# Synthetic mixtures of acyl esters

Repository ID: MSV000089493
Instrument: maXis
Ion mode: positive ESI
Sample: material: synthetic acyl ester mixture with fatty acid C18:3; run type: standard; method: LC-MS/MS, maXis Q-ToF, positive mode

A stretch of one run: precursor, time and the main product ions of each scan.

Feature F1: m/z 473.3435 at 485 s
dominant, >70%: [473.3463]
trace, <10%: [471.3230]

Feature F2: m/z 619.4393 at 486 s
dominant, >70%: [619.4393]
minor, 10-30%: [540.0067]
trace, <10%: [475.9928, 558.0233, 616.4661, 617.4244]

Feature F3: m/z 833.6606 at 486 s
dominant, >70%: [291.1932]
major, 30-70%: [565.4610]
minor, 10-30%: [292.1926, 303.2279, 553.4186]
trace, <10%: [293.1954, 554.4306, 566.4702]

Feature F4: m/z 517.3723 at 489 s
dominant, >70%: [517.3692]
trace, <10%: [461.3169, 515.3574]

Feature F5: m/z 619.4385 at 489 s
dominant, >70%: [619.4380]
trace, <10%: [151.1112, 255.1192, 477.9887, 540.0110, 558.0148, 617.4037]

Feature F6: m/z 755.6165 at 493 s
dominant, >70%: [755.6149]
trace, <10%: [195.0916, 529.4197, 543.4521, 752.5237, 753.4910]

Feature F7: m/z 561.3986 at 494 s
dominant, >70%: [561.3932]
minor, 10-30%: [559.3800]
trace, <10%: [559.5137]

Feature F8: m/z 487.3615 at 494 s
dominant, >70%: [487.3615]
trace, <10%: [485.3037, 485.3640]

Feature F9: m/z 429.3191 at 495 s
dominant, >70%: [429.3189]
trace, <10%: [181.0850, 427.3035]

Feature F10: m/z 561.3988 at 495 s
dominant, >70%: [561.3976]
trace, <10%: [559.3799, 559.5166]

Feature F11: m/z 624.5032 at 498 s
dominant, >70%: [622.0294]
minor, 10-30%: [540.0066, 624.5094]
trace, <10%: [193.0828, 223.0954, 345.2808, 621.4420]

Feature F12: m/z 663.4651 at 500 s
dominant, >70%: [663.4658]
trace, <10%: [165.0882, 495.2655, 607.3977, 661.3577, 661.4982]

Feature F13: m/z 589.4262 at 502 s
dominant, >70%: [589.4286]
trace, <10%: [291.1519, 587.3856]

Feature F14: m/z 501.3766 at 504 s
dominant, >70%: [501.3742]

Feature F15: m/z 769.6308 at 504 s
dominant, >70%: [769.6328]
minor, 10-30%: [235.1287]
trace, <10%: [181.0808, 459.3415, 489.3971, 490.3886, 495.3444, 766.5310]

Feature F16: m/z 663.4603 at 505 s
dominant, >70%: [663.4633]
trace, <10%: [319.1846, 495.2652, 661.4598]

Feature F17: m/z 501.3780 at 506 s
dominant, >70%: [501.3752]
trace, <10%: [207.0940, 499.2746]

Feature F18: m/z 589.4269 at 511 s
dominant, >70%: [589.4292]
trace, <10%: [588.3871]

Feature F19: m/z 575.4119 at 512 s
dominant, >70%: [575.4112]
trace, <10%: [237.1034, 573.3905]

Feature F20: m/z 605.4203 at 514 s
dominant, >70%: [605.4231]
minor, 10-30%: [603.3807]
trace, <10%: [161.1300, 163.1468, 291.2281, 603.4337]

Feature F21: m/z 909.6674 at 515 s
dominant, >70%: [873.6925]
major, 30-70%: [277.2169, 309.2424, 331.2237, 593.4493, 874.6950, 909.6760]
minor, 10-30%: [147.1143, 203.1254, 263.2411, 278.2176, 291.2287, 310.2491, 332.2257, 553.4203, 594.4551, 612.4646, 875.6960]
trace, <10%: [151.1084, 161.1316, 185.1194, 313.2112]

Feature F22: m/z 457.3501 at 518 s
dominant, >70%: [457.3512]

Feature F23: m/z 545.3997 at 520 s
dominant, >70%: [545.4044]
trace, <10%: [235.1277, 543.4090]

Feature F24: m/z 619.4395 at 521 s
dominant, >70%: [619.4406]
trace, <10%: [329.1620, 477.9850, 540.0126, 617.3907, 617.4463]

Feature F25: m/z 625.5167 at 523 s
dominant, >70%: [625.5167]
minor, 10-30%: [622.0258]
trace, <10%: [193.0811, 195.0966, 209.0784, 295.1552, 301.2152, 302.2152, 347.2900, 540.0045, 583.4634, 623.0309, 623.3766]

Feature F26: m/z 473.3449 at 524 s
dominant, >70%: [473.3440]

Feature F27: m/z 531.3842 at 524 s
dominant, >70%: [531.3863]
trace, <10%: [529.2598, 529.3171, 529.3715, 529.4305]

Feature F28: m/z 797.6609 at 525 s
dominant, >70%: [797.6624]
trace, <10%: [209.0784, 459.3430, 517.4266, 557.4515, 795.5399]

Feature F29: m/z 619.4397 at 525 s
dominant, >70%: [619.4398]
trace, <10%: [181.0839, 540.0052, 617.4271]

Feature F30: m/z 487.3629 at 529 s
dominant, >70%: [487.3619]
trace, <10%: [486.4147]

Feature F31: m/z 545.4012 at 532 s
dominant, >70%: [545.4008]
trace, <10%: [543.4045]

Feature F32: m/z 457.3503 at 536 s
dominant, >70%: [457.3492]
trace, <10%: [253.0993]

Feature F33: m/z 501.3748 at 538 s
dominant, >70%: [501.3760]

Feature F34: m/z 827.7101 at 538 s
dominant, >70%: [827.7127]
trace, <10%: [195.0989]

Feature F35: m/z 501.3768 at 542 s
dominant, >70%: [501.3763]
trace, <10%: [499.3649]

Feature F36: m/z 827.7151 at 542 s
dominant, >70%: [827.7144]
trace, <10%: [195.0995, 825.3912, 825.7151]

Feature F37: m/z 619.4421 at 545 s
dominant, >70%: [619.4410]
trace, <10%: [163.1461, 247.2443, 248.2457, 265.2541, 266.2565, 339.3265, 391.2091, 540.0111, 617.3770, 617.4345]

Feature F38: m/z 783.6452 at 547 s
dominant, >70%: [783.6484]
minor, 10-30%: [529.4283, 781.5240, 781.6366]
trace, <10%: [195.0976, 781.7090]

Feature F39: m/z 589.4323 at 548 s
dominant, >70%: [589.4272]
trace, <10%: [251.1255]

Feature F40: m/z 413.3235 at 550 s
dominant, >70%: [413.3220]
trace, <10%: [223.0947, 267.1228, 323.1444]

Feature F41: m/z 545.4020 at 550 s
dominant, >70%: [545.4041]
trace, <10%: [543.3323, 543.3881]

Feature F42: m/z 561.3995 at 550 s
dominant, >70%: [561.3968]
trace, <10%: [559.3849]

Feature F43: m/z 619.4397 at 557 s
dominant, >70%: [619.4378]
trace, <10%: [313.1615, 393.9669, 477.9836, 539.9955, 558.0121, 560.4276, 617.3102]

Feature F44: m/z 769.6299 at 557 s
dominant, >70%: [769.6302]
trace, <10%: [529.4308, 767.3799, 767.4229, 767.6808]

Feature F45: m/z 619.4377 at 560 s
dominant, >70%: [619.4393]
trace, <10%: [181.0802, 477.9952, 558.0172, 617.3276, 617.4241]

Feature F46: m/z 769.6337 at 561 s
dominant, >70%: [769.6340]
minor, 10-30%: [237.1129, 767.6872]
trace, <10%: [255.1143, 270.1688, 767.4384]

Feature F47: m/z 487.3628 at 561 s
dominant, >70%: [487.3616]
trace, <10%: [181.0842, 239.1254, 305.1520, 485.3479]

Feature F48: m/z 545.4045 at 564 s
dominant, >70%: [545.4030]
trace, <10%: [543.4360]

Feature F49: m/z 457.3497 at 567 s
dominant, >70%: [457.3503]
trace, <10%: [181.0836, 267.1289, 455.3242]

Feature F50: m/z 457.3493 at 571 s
dominant, >70%: [457.3510]
trace, <10%: [455.3076]

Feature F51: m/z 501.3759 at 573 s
dominant, >70%: [501.3770]
trace, <10%: [195.0972]

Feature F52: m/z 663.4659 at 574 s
dominant, >70%: [663.4661]
major, 30-70%: [323.1957, 661.5143]
trace, <10%: [197.0806, 324.1980, 551.3403, 661.4039, 661.4570]

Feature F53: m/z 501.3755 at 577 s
dominant, >70%: [501.3764]
trace, <10%: [181.0839, 223.0966, 251.1250, 499.3600]

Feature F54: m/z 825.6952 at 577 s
dominant, >70%: [825.6946]
minor, 10-30%: [557.4537, 558.4554]

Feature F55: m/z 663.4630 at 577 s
dominant, >70%: [663.4669]
minor, 10-30%: [323.1963]
trace, <10%: [179.0626]

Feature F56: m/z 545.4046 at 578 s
dominant, >70%: [545.4000]
trace, <10%: [543.3582]

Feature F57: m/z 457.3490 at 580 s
dominant, >70%: [457.3489]
trace, <10%: [327.1414]

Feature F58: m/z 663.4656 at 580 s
dominant, >70%: [663.4632]
trace, <10%: [661.4343]

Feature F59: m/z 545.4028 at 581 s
dominant, >70%: [545.4027]

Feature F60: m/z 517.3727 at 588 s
dominant, >70%: [517.3722]
minor, 10-30%: [515.3539]
trace, <10%: [515.4315]
